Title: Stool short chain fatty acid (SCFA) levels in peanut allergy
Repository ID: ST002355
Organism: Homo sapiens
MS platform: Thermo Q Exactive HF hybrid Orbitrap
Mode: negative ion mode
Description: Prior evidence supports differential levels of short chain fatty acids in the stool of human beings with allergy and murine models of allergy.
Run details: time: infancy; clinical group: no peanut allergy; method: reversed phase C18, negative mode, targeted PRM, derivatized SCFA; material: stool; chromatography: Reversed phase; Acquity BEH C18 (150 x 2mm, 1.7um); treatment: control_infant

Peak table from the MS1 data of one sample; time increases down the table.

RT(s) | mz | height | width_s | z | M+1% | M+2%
451 | 283.1004 | 1.6e4 | 15 | - | - | -
451 | 174.9957 | 1.4e4 | 5 | - | - | -
451 | 322.1946 | 9.5e3 | 18 | - | - | -
451 | 181.0152 | 9.5e3 | 5 | - | - | -
451 | 179.0338 | 7.7e3 | 29 | - | - | -
451 | 309.1525 | 7.5e3 | 3 | - | - | -
451 | 235.9899 | 7.1e3 | 24 | - | - | -
451 | 193.0496 | 5.9e3 | 5 | - | - | -
451 | 236.9357 | 5.8e3 | 2 | - | - | -
451 | 159.9806 | 7.8e3 | 64 | - | - | -
452 | 400.0756 | 1.1e4 | 3 | - | - | -
452 | 332.0883 | 7.5e3 | 1 | - | - | -
452 | 285.1339 | 7.0e3 | 13 | - | - | -
452 | 422.0577 | 6.6e3 | 3 | - | - | -
452 | 424.9109 | 6.0e3 | 39 | - | - | -
452 | 160.9140 | 1.2e4 | 2 | - | - | -
453 | 366.8742 | 7.9e3 | 53 | - | - | -
453 | 319.8885 | 7.2e3 | 18 | - | - | -
453 | 433.8360 | 6.1e3 | 5 | - | - | -
453 | 213.0372 | 5.9e3 | 3 | - | - | -
453 | 183.9134 | 6.8e3 | 7 | - | - | -
453 | 245.8924 | 6.2e3 | 5 | - | - | -
453 | 203.1471 | 2.1e4 | 3 | - | - | -
453 | 364.8772 | 1.3e4 | 137 | - | - | -
454 | 160.9140 | 1.1e4 | 2 | - | - | -
454 | 385.1322 | 7.5e3 | 23 | - | - | -
454 | 208.0355 | 1.4e4 | 3 | - | - | -
454 | 437.8477 | 6.7e3 | 28 | - | - | -
454 | 356.9402 | 6.3e3 | 8 | - | - | -
454 | 367.9057 | 5.9e3 | 2 | - | - | -
454 | 339.1993 | 6.9e3 | 4 | - | - | -
454 | 234.1573 | 6.5e3 | 4 | - | - | -
454 | 156.0653 | 6.0e3 | 24 | - | - | -
455 | 186.1125 | 6.8e3 | 11 | - | - | -
455 | 174.9139 | 1.7e4 | 29 | - | - | -
455 | 266.9940 | 7.0e3 | 18 | - | - | -
455 | 320.8703 | 5.7e3 | 4 | - | - | -
455 | 151.0388 | 6.1e3 | 5 | - | - | -
456 | 259.1182 | 2.0e4 | 19 | - | - | -
456 | 171.1015 | 1.3e4 | 33 | - | - | -
456 | 204.9657 | 5.9e3 | 4 | - | - | -
456 | 210.9827 | 6.9e3 | 28 | - | - | -
456 | 355.1216 | 6.8e3 | 6 | - | - | -
456 | 312.9347 | 6.6e3 | 29 | - | - | -
456 | 227.0529 | 5.9e3 | 8 | - | - | -
457 | 395.1140 | 6.4e3 | 4 | - | - | -
457 | 328.1300 | 6.7e3 | 12 | - | - | -
457 | 283.1182 | 5.9e3 | 14 | - | - | -
457 | 200.9971 | 6.0e3 | 8 | - | - | -
457 | 243.0868 | 5.7e3 | 5 | - | - | -
457 | 160.9141 | 1.3e4 | 4 | - | - | -
458 | 337.8884 | 6.2e3 | 4 | - | - | -
458 | 339.1630 | 6.1e3 | 12 | - | - | -
458 | 204.9657 | 6.5e3 | 7 | - | - | -
458 | 200.1282 | 9.0e3 | 12 | - | - | -
458 | 220.0719 | 2.0e4 | 3 | - | - | -
458 | 391.8962 | 1.1e4 | 67 | - | - | -
458 | 339.9078 | 9.3e3 | 63 | - | - | -
458 | 352.9115 | 7.0e3 | 38 | - | - | -
458 | 453.8667 | 6.1e3 | 5 | - | - | -
458 | 369.8603 | 6.1e3 | 2 | - | - | -
458 | 324.9419 | 5.9e3 | 13 | - | - | -
459 | 433.8359 | 6.4e3 | 7 | - | - | -
459 | 236.1033 | 6.1e3 | 22 | - | - | -
460 | 182.9874 | 1.9e4 | 58 | - | - | -
460 | 265.9271 | 6.4e3 | 7 | - | - | -
460 | 269.1026 | 5.9e3 | 3 | - | - | -
460 | 160.9141 | 1.2e4 | 4 | - | - | -
460 | 399.9192 | 7.0e3 | 26 | - | - | -
460 | 247.8895 | 6.8e3 | 25 | - | - | -
460 | 369.1370 | 6.1e3 | 2 | - | - | -
460 | 345.8635 | 5.8e3 | 5 | - | - | -
460 | 166.0133 | 5.9e3 | 2 | - | - | -
461 | 294.0727 | 2.3e4 | 3 | - | - | -
461 | 357.0683 | 1.3e4 | 3 | - | - | -
461 | 385.1684 | 1.1e4 | 3 | - | - | -
461 | 330.0494 | 6.0e3 | 2 | - | - | -
461 | 209.0786 | 5.9e3 | 5 | - | - | -
461 | 238.8892 | 5.9e3 | 13 | - | - | -
461 | 337.8884 | 7.1e3 | 22 | - | - | -
461 | 340.0779 | 6.5e3 | 2 | - | - | -
461 | 287.9051 | 6.1e3 | 3 | - | - | -
461 | 373.9045 | 6.0e3 | 8 | - | - | -
461 | 174.9969 | 1.4e4 | 9 | - | - | -
461 | 168.0290 | 1.2e4 | 28 | - | - | -
461 | 181.0157 | 8.4e3 | 14 | - | - | -
461 | 459.8836 | 7.4e3 | 14 | - | - | -
461 | 285.1338 | 5.7e3 | 15 | - | - | -
462 | 313.8800 | 6.2e3 | 12 | - | - | -
462 | 243.0867 | 7.1e3 | 5 | - | - | -
463 | 204.9014 | 7.9e3 | 27 | - | - | -
463 | 166.9420 | 6.3e3 | 4 | - | - | -
463 | 312.8845 | 5.8e3 | 7 | - | - | -
463 | 287.0439 | 1.7e4 | 3 | - | - | -
463 | 197.8069 | 5.8e3 | 8 | - | - | -
464 | 241.0382 | 1.4e4 | 3 | - | - | -
464 | 160.9139 | 1.0e4 | 1 | - | - | -
464 | 197.9221 | 6.6e3 | 16 | - | - | -
464 | 311.1495 | 1.1e4 | 7 | - | - | -
464 | 223.0275 | 1.0e4 | 3 | - | - | -
464 | 168.9478 | 7.8e3 | 30 | - | - | -
464 | 420.2135 | 7.1e3 | 2 | - | - | -
464 | 315.8769 | 6.5e3 | 9 | - | - | -
464 | 274.9597 | 6.8e3 | 10 | - | - | -
464 | 318.9515 | 6.0e3 | 9 | - | - | -
465 | 420.8405 | 1.2e4 | 65 | - | - | -
465 | 411.1090 | 5.9e3 | 5 | - | - | -
465 | 403.8778 | 5.8e3 | 18 | - | - | -
465 | 183.9134 | 8.1e3 | 12 | - | - | -
465 | 189.1121 | 8.0e3 | 24 | - | - | -
465 | 193.0496 | 6.3e3 | 17 | - | - | -
465 | 343.8929 | 6.1e3 | 5 | - | - | -
465 | 462.8784 | 5.9e3 | 10 | - | - | -
465 | 283.0679 | 7.4e3 | 3 | - | - | -
466 | 344.1248 | 9.4e3 | 11 | - | - | -
466 | 277.9136 | 5.9e3 | 3 | - | - | -
466 | 213.1123 | 9.0e3 | 38 | - | - | -
466 | 389.8910 | 8.2e3 | 46 | - | - | -
466 | 240.9240 | 6.2e3 | 4 | - | - | -
466 | 160.9141 | 1.2e4 | 3 | - | - | -
466 | 237.8969 | 6.8e3 | 36 | - | - | -
466 | 190.8873 | 6.2e3 | 28 | - | - | -
466 | 173.0444 | 6.4e3 | 13 | - | - | -
467 | 433.8360 | 6.6e3 | 4 | - | - | -
467 | 284.8856 | 6.5e3 | 13 | - | - | -
467 | 244.9595 | 6.2e3 | 1 | - | - | -
467 | 297.0796 | 2.2e4 | 15 | - | - | -
467 | 315.8632 | 6.0e3 | 4 | - | - | -
467 | 228.9933 | 1.4e4 | 58 | - | - | -
467 | 160.9141 | 1.4e4 | 7 | - | - | -
467 | 225.9149 | 7.0e3 | 34 | - | - | -
467 | 263.8889 | 6.7e3 | 35 | - | - | -
467 | 288.8581 | 5.8e3 | 3 | - | - | -
468 | 252.8824 | 6.2e3 | 3 | - | - | -
468 | 209.0786 | 6.1e3 | 5 | - | - | -
468 | 257.1389 | 1.5e4 | 34 | - | - | -
468 | 185.9677 | 7.4e3 | 3 | - | - | -
468 | 169.0494 | 6.1e3 | 7 | - | - | -
469 | 241.1075 | 8.4e3 | 33 | - | - | -
469 | 178.8142 | 7.8e3 | 14 | - | - | -
469 | 319.8886 | 6.0e3 | 5 | - | - | -
469 | 289.0924 | 1.7e4 | 18 | - | - | -
469 | 347.0661 | 1.3e4 | 3 | - | - | -
469 | 287.9051 | 6.0e3 | 2 | - | - | -
469 | 302.1815 | 2.1e4 | 3 | - | - | -
469 | 398.8859 | 6.9e3 | 13 | - | - | -
469 | 187.0132 | 6.0e3 | 3 | - | - | -
469 | 209.0116 | 5.8e3 | 8 | - | - | -
470 | 320.0857 | 1.8e4 | 3 | - | - | -
470 | 288.0752 | 1.4e4 | 3 | - | - | -
470 | 154.9452 | 6.1e3 | 17 | - | - | -
470 | 348.9890 | 7.6e3 | 3 | - | - | -
470 | 369.8603 | 6.1e3 | 3 | - | - | -
470 | 212.8860 | 5.7e3 | 2 | - | - | -
470 | 330.0493 | 1.4e4 | 4 | - | - | -
470 | 339.1264 | 1.1e4 | 10 | - | - | -
470 | 294.0727 | 9.6e3 | 3 | - | - | -
471 | 357.0683 | 1.5e4 | 3 | - | - | -
471 | 181.0163 | 8.3e3 | 6 | - | - | -
471 | 219.8618 | 7.0e3 | 22 | - | - | -
471 | 164.0453 | 6.0e3 | 7 | - | - | -
472 | 425.1247 | 8.0e3 | 19 | - | - | -
472 | 160.8914 | 6.4e3 | 4 | - | - | -
472 | 166.0133 | 6.1e3 | 2 | - | - | -
472 | 342.1455 | 7.1e3 | 15 | - | - | -
472 | 189.0757 | 6.3e3 | 6 | - | - | -
472 | 387.8756 | 6.2e3 | 17 | - | - | -
472 | 250.1018 | 2.0e4 | 3 | - | - | -
472 | 313.0976 | 1.1e4 | 2 | - | - | -
472 | 218.9335 | 1.0e4 | 67 | - | - | -
472 | 367.9058 | 6.9e3 | 2 | - | - | -
472 | 345.8635 | 6.3e3 | 2 | - | - | -
472 | 153.8673 | 6.0e3 | 15 | - | - | -
473 | 395.1139 | 9.3e3 | 10 | - | - | -
473 | 308.1438 | 6.3e3 | 2 | - | - | -
473 | 280.0933 | 1.2e4 | 3 | - | - | -
473 | 216.9276 | 6.4e3 | 11 | - | - | -
473 | 296.1073 | 1.5e4 | 3 | - | - | -
473 | 345.1541 | 8.5e3 | 24 | - | - | -
474 | 273.0625 | 1.3e4 | 3 | - | - | -
474 | 243.9554 | 9.6e3 | 66 | - | - | -
474 | 409.1297 | 6.0e3 | 4 | - | - | -
474 | 325.1109 | 1.7e4 | 16 | - | - | -
474 | 293.0887 | 2.2e4 | 2 | - | - | -
474 | 247.0830 | 2.0e4 | 3 | - | - | -
474 | 310.0788 | 8.3e3 | 2 | - | - | -
474 | 227.1281 | 6.2e3 | 3 | - | - | -
475 | 328.1300 | 1.6e4 | 9 | - | - | -
475 | 298.1290 | 1.3e4 | 12 | - | - | -
475 | 358.1770 | 8.0e3 | 8 | - | - | -
475 | 183.9135 | 6.1e3 | 2 | - | - | -
475 | 210.9491 | 5.8e3 | 2 | - | - | -
476 | 291.0821 | 9.5e3 | 11 | - | - | -
476 | 324.9419 | 7.0e3 | 10 | - | - | -
476 | 216.9181 | 6.9e3 | 9 | - | - | -
476 | 189.8696 | 6.5e3 | 21 | - | - | -
476 | 249.9183 | 5.8e3 | 1 | - | - | -
476 | 444.8904 | 5.8e3 | 14 | - | - | -
476 | 341.1057 | 1.5e4 | 15 | - | - | -
476 | 199.8986 | 1.5e4 | 20 | - | - | -
